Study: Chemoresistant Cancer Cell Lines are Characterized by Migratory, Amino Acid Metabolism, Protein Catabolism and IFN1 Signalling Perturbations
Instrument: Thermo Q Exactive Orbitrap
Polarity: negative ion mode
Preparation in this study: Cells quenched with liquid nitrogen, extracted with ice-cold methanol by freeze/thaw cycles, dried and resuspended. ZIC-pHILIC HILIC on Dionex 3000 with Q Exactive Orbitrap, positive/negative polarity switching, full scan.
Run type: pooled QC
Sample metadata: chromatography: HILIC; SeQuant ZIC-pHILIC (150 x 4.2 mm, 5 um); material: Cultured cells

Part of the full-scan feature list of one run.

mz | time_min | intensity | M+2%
493.9022 | 14.56 | 4.0e5 | -
713.4726 | 14.58 | 9.5e5 | -
369.9867 | 14.58 | 7.2e5 | -
363.9109 | 14.58 | 6.8e5 | -
518.0047 | 14.58 | 5.9e5 | -
542.8083 | 14.58 | 5.6e5 | -
258.9964 | 14.58 | 5.0e5 | -
386.4450 | 14.58 | 4.9e5 | -
394.0048 | 14.58 | 4.3e5 | -
255.9495 | 14.58 | 4.1e5 | -
180.9647 | 14.58 | 3.9e5 | -
564.7893 | 14.59 | 1.6e6 | -
477.9872 | 14.59 | 1.6e6 | -
429.9824 | 14.59 | 1.3e6 | -
539.9859 | 14.59 | 1.0e6 | -
215.0671 | 14.59 | 9.3e5 | -
253.9144 | 14.59 | 8.8e5 | -
361.9137 | 14.59 | 8.2e5 | -
214.9927 | 14.59 | 7.2e5 | -
535.9429 | 14.59 | 7.1e5 | -
619.9250 | 14.59 | 7.0e5 | -
227.7931 | 14.59 | 5.7e5 | -
412.0151 | 14.59 | 4.7e5 | -
333.4627 | 14.59 | 4.0e5 | -
468.1285 | 14.59 | 4.0e5 | -
456.0057 | 14.61 | 2.2e6 | -
465.9568 | 14.61 | 1.3e6 | -
434.0235 | 14.61 | 1.3e6 | -
561.9685 | 14.61 | 1.2e6 | -
272.0885 | 14.61 | 1.2e6 | -
508.1211 | 14.61 | 9.3e5 | -
247.9010 | 14.61 | 7.9e5 | -
251.9175 | 14.61 | 7.9e5 | -
583.9483 | 14.61 | 6.8e5 | -
332.8772 | 14.61 | 6.3e5 | -
645.9491 | 14.61 | 5.7e5 | -
405.9627 | 14.61 | 5.0e5 | -
178.0064 | 14.62 | 1.7e6 | -
414.8615 | 14.62 | 1.4e6 | -
412.0401 | 14.62 | 1.1e6 | -
513.9627 | 14.62 | 1.0e6 | -
180.9518 | 14.62 | 7.1e5 | -
487.9380 | 14.62 | 7.0e5 | -
222.9154 | 14.62 | 6.3e5 | -
657.1225 | 14.62 | 5.8e5 | -
571.9204 | 14.62 | 5.3e5 | -
515.9595 | 14.62 | 4.7e5 | -
364.0347 | 14.64 | 3.5e6 | 40
407.9989 | 14.64 | 2.3e6 | -
330.8799 | 14.64 | 1.7e6 | -
367.9895 | 14.64 | 1.2e6 | -
409.9958 | 14.64 | 1.0e6 | -
467.9546 | 14.64 | 8.3e5 | -
715.4713 | 14.64 | 6.6e5 | -
714.4762 | 14.64 | 5.4e5 | -
447.9693 | 14.64 | 5.2e5 | -
444.9779 | 14.64 | 4.9e5 | -
414.8146 | 14.64 | 4.7e5 | -
573.9191 | 14.64 | 4.3e5 | -
445.9719 | 14.65 | 2.4e6 | -
176.8254 | 14.65 | 1.3e6 | -
604.7827 | 14.65 | 8.4e5 | -
382.8401 | 14.65 | 6.8e5 | -
255.9123 | 14.65 | 5.8e5 | -
323.9994 | 14.65 | 5.4e5 | -
405.9355 | 14.65 | 5.3e5 | -
520.8256 | 14.65 | 5.1e5 | -
458.8256 | 14.67 | 3.8e6 | -
436.8434 | 14.67 | 1.8e6 | -
128.0324 | 14.67 | 1.7e6 | -
182.0584 | 14.67 | 1.4e6 | -
501.9325 | 14.67 | 1.2e6 | -
224.9156 | 14.67 | 1.2e6 | -
556.7774 | 14.67 | 8.7e5 | -
173.8309 | 14.67 | 8.2e5 | -
197.0008 | 14.67 | 5.9e5 | -
147.9959 | 14.67 | 5.3e5 | -
491.9807 | 14.67 | 5.3e5 | -
268.1036 | 14.67 | 5.2e5 | -
710.7463 | 14.67 | 4.7e5 | -
373.8579 | 14.67 | 4.6e5 | -
393.9860 | 14.67 | 4.4e5 | -
443.9749 | 14.69 | 3.5e6 | -
503.9303 | 14.69 | 1.2e6 | -
116.9343 | 14.69 | 1.1e6 | -
212.0142 | 14.69 | 1.0e6 | -
172.0224 | 14.69 | 8.2e5 | -
266.0407 | 14.69 | 7.6e5 | -
345.9813 | 14.69 | 6.5e5 | -
299.9712 | 14.69 | 6.0e5 | -
305.0683 | 14.69 | 5.5e5 | -
194.0043 | 14.69 | 4.6e5 | -
127.8971 | 14.70 | 2.8e6 | -
114.9361 | 14.70 | 2.4e6 | -
516.7832 | 14.70 | 2.1e6 | -
145.9988 | 14.70 | 1.6e6 | -
275.9937 | 14.70 | 7.5e5 | -
350.0219 | 14.70 | 7.3e5 | -
624.7447 | 14.70 | 7.1e5 | -
403.9397 | 14.70 | 6.1e5 | -
287.8934 | 14.70 | 5.7e5 | -
277.9905 | 14.70 | 5.6e5 | -
185.9914 | 14.70 | 5.1e5 | -
512.7671 | 14.70 | 5.0e5 | -
505.9278 | 14.70 | 4.8e5 | -
463.8944 | 14.70 | 4.0e5 | -
168.0428 | 14.72 | 2.0e6 | -
452.8099 | 14.72 | 1.1e6 | -
261.1372 | 14.72 | 1.1e6 | -
233.9968 | 14.72 | 8.5e5 | -
500.8158 | 14.72 | 7.8e5 | -
244.0327 | 14.72 | 7.5e5 | -
682.7052 | 14.72 | 5.9e5 | -
302.0174 | 14.72 | 5.4e5 | -
523.9154 | 14.72 | 5.4e5 | -
728.7123 | 14.72 | 4.9e5 | -
662.7412 | 14.72 | 4.6e5 | -
561.8897 | 14.72 | 4.6e5 | -
195.0506 | 14.73 | 2.2e6 | -
450.8125 | 14.73 | 1.4e6 | -
558.7747 | 14.73 | 7.2e5 | -
411.8208 | 14.73 | 6.4e5 | -
566.7875 | 14.73 | 5.9e5 | -
387.8163 | 14.73 | 5.9e5 | -
416.7959 | 14.73 | 5.2e5 | -
680.7077 | 14.73 | 5.2e5 | -
421.9931 | 14.73 | 4.1e5 | -
371.2181 | 14.73 | 4.0e5 | -
154.9280 | 14.75 | 7.6e5 | -
355.9343 | 14.75 | 4.3e5 | -
122.9850 | 14.75 | 4.1e5 | -
220.0321 | 14.76 | 1.3e6 | -
614.7353 | 14.76 | 7.0e5 | -
297.9754 | 14.76 | 5.9e5 | -
554.7586 | 14.76 | 5.7e5 | -
440.7980 | 14.76 | 5.2e5 | -
381.8419 | 14.76 | 4.2e5 | -
508.7725 | 14.78 | 1.1e6 | -
616.7336 | 14.78 | 6.4e5 | -
445.7752 | 14.78 | 5.3e5 | -
566.7292 | 14.78 | 5.3e5 | -
357.9313 | 14.78 | 5.3e5 | -
636.6959 | 14.78 | 4.5e5 | -
392.7927 | 14.78 | 4.4e5 | -
226.9127 | 14.78 | 4.4e5 | -
94.9217 | 14.79 | 9.6e5 | -
469.7790 | 14.79 | 6.2e5 | -
335.9495 | 14.79 | 5.8e5 | -
626.6852 | 14.79 | 4.7e5 | -
384.8088 | 14.79 | 4.3e5 | -
702.6095 | 14.79 | 4.1e5 | -
530.7322 | 14.81 | 8.9e5 | -
588.6904 | 14.81 | 8.5e5 | -
584.6968 | 14.81 | 7.2e5 | -
458.7476 | 14.81 | 5.9e5 | -
415.8894 | 14.81 | 5.4e5 | -
398.7675 | 14.81 | 5.0e5 | -
524.7194 | 14.81 | 3.9e5 | -
528.7341 | 14.82 | 2.1e6 | -
578.6794 | 14.82 | 6.8e5 | -
393.9074 | 14.82 | 6.0e5 | -
436.7912 | 14.82 | 5.8e5 | -
446.7732 | 14.82 | 5.8e5 | -
646.6485 | 14.82 | 5.5e5 | -
535.8074 | 14.82 | 5.0e5 | -
282.8743 | 14.82 | 4.5e5 | -
363.8141 | 14.82 | 4.3e5 | -
173.0063 | 14.82 | 4.3e5 | -
423.7701 | 14.82 | 3.9e5 | -
632.7029 | 14.84 | 6.5e5 | -
528.6766 | 14.84 | 6.0e5 | -
412.7887 | 14.84 | 6.0e5 | -
476.7120 | 14.84 | 4.9e5 | -
393.7914 | 14.84 | 4.6e5 | -
481.7287 | 14.84 | 4.6e5 | -
570.7243 | 14.84 | 4.5e5 | -
348.8426 | 14.84 | 4.2e5 | -
100.0014 | 14.85 | 9.4e5 | -
568.7277 | 14.85 | 6.4e5 | -
430.7258 | 14.85 | 5.4e5 | -
590.6305 | 14.85 | 5.2e5 | -
484.6659 | 14.85 | 5.0e5 | -
518.8505 | 14.85 | 4.1e5 | -
214.9983 | 14.87 | 7.8e5 | -
215.0727 | 14.87 | 7.7e5 | -
330.9489 | 14.87 | 7.3e5 | -
386.7148 | 14.87 | 6.5e5 | -
421.7733 | 14.87 | 6.5e5 | -
644.6528 | 14.87 | 5.5e5 | -
488.6851 | 14.87 | 5.1e5 | -
451.7504 | 14.87 | 4.0e5 | -
600.6413 | 14.88 | 4.8e5 | -
234.9519 | 14.88 | 4.7e5 | -
149.0453 | 14.88 | 4.4e5 | -
239.0116 | 14.90 | 6.3e5 | -
354.8263 | 14.90 | 6.2e5 | -
506.7542 | 14.90 | 6.0e5 | -
566.7836 | 14.90 | 4.4e5 | -
168.9648 | 14.91 | 5.2e5 | -
608.5975 | 14.91 | 4.4e5 | -
252.8452 | 14.91 | 4.3e5 | -
272.9913 | 14.93 | 1.2e6 | -
215.0542 | 14.93 | 1.2e6 | -
446.8835 | 14.93 | 6.1e5 | -
169.8339 | 14.93 | 5.0e5 | -
366.7515 | 14.93 | 4.5e5 | -
176.9278 | 14.93 | 4.3e5 | -
200.8794 | 14.93 | 4.2e5 | -
280.9781 | 14.93 | 3.9e5 | -
237.0144 | 14.94 | 2.0e6 | -
332.9467 | 14.94 | 8.9e5 | -
426.8983 | 14.94 | 6.2e5 | -
178.9904 | 14.94 | 5.9e5 | -
482.6686 | 14.94 | 4.9e5 | -
552.7679 | 14.94 | 4.8e5 | -
132.9151 | 14.94 | 4.2e5 | -
502.6322 | 14.94 | 3.9e5 | -
99.9700 | 14.94 | 3.9e5 | -
215.0109 | 14.96 | 1.1e6 | -
380.8898 | 14.96 | 9.3e5 | -
220.9571 | 14.96 | 8.9e5 | -
600.7747 | 14.96 | 5.4e5 | -
291.9552 | 14.96 | 5.1e5 | -
130.9693 | 14.96 | 4.3e5 | -
204.9412 | 14.96 | 3.9e5 | -
207.0360 | 14.97 | 2.7e6 | -
231.9991 | 14.97 | 2.1e6 | -
282.9607 | 14.97 | 2.0e6 | -
313.0004 | 14.97 | 1.2e6 | -
284.9583 | 14.97 | 1.1e6 | -
402.8718 | 14.97 | 9.0e5 | -
251.0259 | 14.97 | 8.1e5 | -
174.9307 | 14.97 | 7.7e5 | -
370.9588 | 14.97 | 7.5e5 | -
378.9721 | 14.97 | 7.4e5 | -
436.9300 | 14.97 | 7.0e5 | -
390.9231 | 14.97 | 6.9e5 | -
324.9502 | 14.97 | 6.6e5 | -
219.0037 | 14.97 | 5.3e5 | -
115.0034 | 14.97 | 5.3e5 | -
332.9643 | 14.97 | 5.0e5 | -
266.9922 | 14.97 | 4.6e5 | -
249.0463 | 14.97 | 4.4e5 | -
87.0085 | 14.97 | 4.1e5 | -
116.9723 | 14.99 | 2.9e6 | -
181.0383 | 14.99 | 2.9e6 | -
262.9759 | 14.99 | 2.5e6 | -
318.9371 | 14.99 | 2.1e6 | -
196.0225 | 14.99 | 2.0e6 | -
330.9662 | 14.99 | 1.7e6 | -
253.9810 | 14.99 | 1.4e6 | -
128.9722 | 14.99 | 1.2e6 | -
322.9533 | 14.99 | 1.2e6 | -
322.9325 | 14.99 | 9.1e5 | -
434.8553 | 14.99 | 8.1e5 | -
289.9580 | 14.99 | 7.8e5 | -
114.0194 | 14.99 | 5.8e5 | -
269.0875 | 14.99 | 5.8e5 | -
356.9902 | 14.99 | 5.6e5 | -
544.8110 | 14.99 | 5.3e5 | -
274.7918 | 14.99 | 5.2e5 | -
366.9417 | 14.99 | 5.0e5 | -
406.0497 | 14.99 | 4.8e5 | -
175.0376 | 14.99 | 4.8e5 | -
132.9254 | 14.99 | 4.7e5 | -
414.9477 | 14.99 | 4.4e5 | -
225.0021 | 15.00 | 3.6e6 | -
325.1248 | 15.00 | 2.7e6 | -
342.9167 | 15.00 | 1.7e6 | -
229.0439 | 15.00 | 1.6e6 | -
376.8951 | 15.00 | 1.6e6 | -
264.9944 | 15.00 | 1.5e6 | -
398.8772 | 15.00 | 1.4e6 | -
183.0352 | 15.00 | 8.3e5 | -
311.9398 | 15.00 | 7.6e5 | -
196.9126 | 15.00 | 6.5e5 | -
236.0149 | 15.00 | 6.5e5 | -
453.9922 | 15.00 | 5.8e5 | -
482.8605 | 15.00 | 5.5e5 | -
156.0300 | 15.00 | 5.4e5 | -
456.8372 | 15.00 | 5.2e5 | -
323.9172 | 15.00 | 5.0e5 | -
504.6290 | 15.00 | 4.4e5 | -
602.7701 | 15.00 | 4.1e5 | -
273.0079 | 15.02 | 2.3e6 | -
378.8925 | 15.02 | 2.1e6 | -
340.9189 | 15.02 | 1.8e6 | -
219.0340 | 15.02 | 8.4e5 | -
348.0909 | 15.02 | 8.1e5 | -
274.9884 | 15.02 | 7.7e5 | -
511.9519 | 15.02 | 7.6e5 | -
313.9367 | 15.02 | 5.3e5 | -
264.9733 | 15.02 | 4.8e5 | -
344.9134 | 15.02 | 4.4e5 | -
595.8229 | 15.02 | 3.9e5 | -
320.9345 | 15.03 | 2.0e6 | -
127.0511 | 15.03 | 1.6e6 | -
205.0076 | 15.03 | 1.2e6 | -
451.9959 | 15.03 | 1.2e6 | -
226.9993 | 15.03 | 1.2e6 | -
438.8480 | 15.03 | 1.1e6 | -
333.9481 | 15.03 | 1.0e6 | -
567.9137 | 15.03 | 8.2e5 | -
394.0369 | 15.03 | 7.5e5 | -
457.8211 | 15.03 | 6.5e5 | -
448.8797 | 15.03 | 6.1e5 | -
430.0137 | 15.03 | 5.7e5 | -
461.8153 | 15.03 | 5.3e5 | -
627.8688 | 15.03 | 4.9e5 | -
147.0429 | 15.03 | 4.9e5 | -
443.8486 | 15.03 | 4.7e5 | -
255.9781 | 15.03 | 4.4e5 | -
261.9628 | 15.05 | 3.0e6 | -
323.9371 | 15.05 | 1.8e6 | -
383.8924 | 15.05 | 1.6e6 | -
474.9615 | 15.05 | 9.9e5 | -
459.8183 | 15.05 | 9.6e5 | -
96.9720 | 15.05 | 9.4e5 | -
336.0787 | 15.05 | 8.7e5 | -
424.9016 | 15.05 | 8.2e5 | -
314.0969 | 15.05 | 8.2e5 | -
439.8544 | 15.05 | 7.6e5 | -
452.9798 | 15.05 | 7.1e5 | -
357.9738 | 15.05 | 6.4e5 | -
563.7851 | 15.05 | 5.7e5 | -
358.0606 | 15.05 | 5.5e5 | -
519.7734 | 15.05 | 5.4e5 | -
132.8717 | 15.05 | 5.0e5 | -
98.9699 | 15.05 | 4.5e5 | -
331.9502 | 15.06 | 2.0e6 | -
102.0558 | 15.06 | 1.8e6 | -
263.9596 | 15.06 | 1.7e6 | -
399.8615 | 15.06 | 1.7e6 | -
319.9215 | 15.06 | 1.3e6 | -
359.0444 | 15.06 | 1.3e6 | -
337.0625 | 15.06 | 1.3e6 | -
437.9141 | 15.06 | 1.1e6 | -
388.9251 | 15.06 | 9.6e5 | -
417.0032 | 15.06 | 9.3e5 | -
509.9552 | 15.06 | 9.1e5 | -
565.7826 | 15.06 | 8.8e5 | -
569.9091 | 15.06 | 8.1e5 | -
287.9389 | 15.06 | 6.8e5 | -
567.7794 | 15.06 | 6.7e5 | -
485.9201 | 15.06 | 6.7e5 | -
577.7334 | 15.06 | 5.0e5 | -
272.0540 | 15.06 | 4.7e5 | -
571.9081 | 15.06 | 4.1e5 | -
230.0279 | 15.06 | 4.0e5 | -
343.9001 | 15.08 | 3.8e6 | -
389.9085 | 15.08 | 1.9e6 | -
313.9843 | 15.08 | 1.9e6 | -
401.8579 | 15.08 | 1.9e6 | -
315.0808 | 15.08 | 1.6e6 | -
447.8673 | 15.08 | 1.4e6 | -
345.8976 | 15.08 | 1.3e6 | -
267.9757 | 15.08 | 9.5e5 | -
403.8560 | 15.08 | 9.4e5 | -
441.8518 | 15.08 | 8.4e5 | -
532.9207 | 15.08 | 8.3e5 | -
501.8089 | 15.08 | 7.9e5 | -
534.9178 | 15.08 | 7.5e5 | -
517.7786 | 15.08 | 7.4e5 | -
326.1089 | 15.08 | 6.8e5 | -
542.8152 | 15.08 | 6.8e5 | -
623.7416 | 15.08 | 6.3e5 | -
489.8577 | 15.08 | 6.1e5 | -
592.8774 | 15.08 | 5.4e5 | -
509.8208 | 15.08 | 5.3e5 | -
431.8988 | 15.08 | 5.3e5 | -
395.0205 | 15.08 | 5.3e5 | -
559.7682 | 15.08 | 5.1e5 | -
197.0221 | 15.08 | 5.0e5 | -
265.9569 | 15.08 | 4.7e5 | -
555.8289 | 15.08 | 4.7e5 | -
451.8611 | 15.08 | 4.5e5 | -
273.9918 | 15.09 | 3.8e6 | -
265.9786 | 15.09 | 2.6e6 | -
371.9426 | 15.09 | 1.4e6 | -
391.9061 | 15.09 | 1.3e6 | -
325.9341 | 15.09 | 1.2e6 | -
321.9185 | 15.09 | 1.2e6 | -
129.0555 | 15.09 | 1.1e6 | -
419.9484 | 15.09 | 9.9e5 | -
476.9581 | 15.09 | 9.0e5 | -
497.8715 | 15.09 | 7.8e5 | -
495.8736 | 15.09 | 7.8e5 | -
499.8110 | 15.09 | 7.6e5 | -
252.0100 | 15.09 | 7.2e5 | -
370.0726 | 15.09 | 6.5e5 | -
152.0595 | 15.09 | 6.0e5 | -
557.7697 | 15.09 | 5.7e5 | -
454.9773 | 15.09 | 5.3e5 | -
385.8907 | 15.09 | 4.5e5 | -
381.8956 | 15.11 | 1.2e6 | -
507.8234 | 15.11 | 1.2e6 | -
117.9675 | 15.11 | 6.5e5 | -
553.8332 | 15.11 | 5.7e5 | -
373.9398 | 15.11 | 5.3e5 | -
671.7452 | 15.11 | 5.1e5 | -
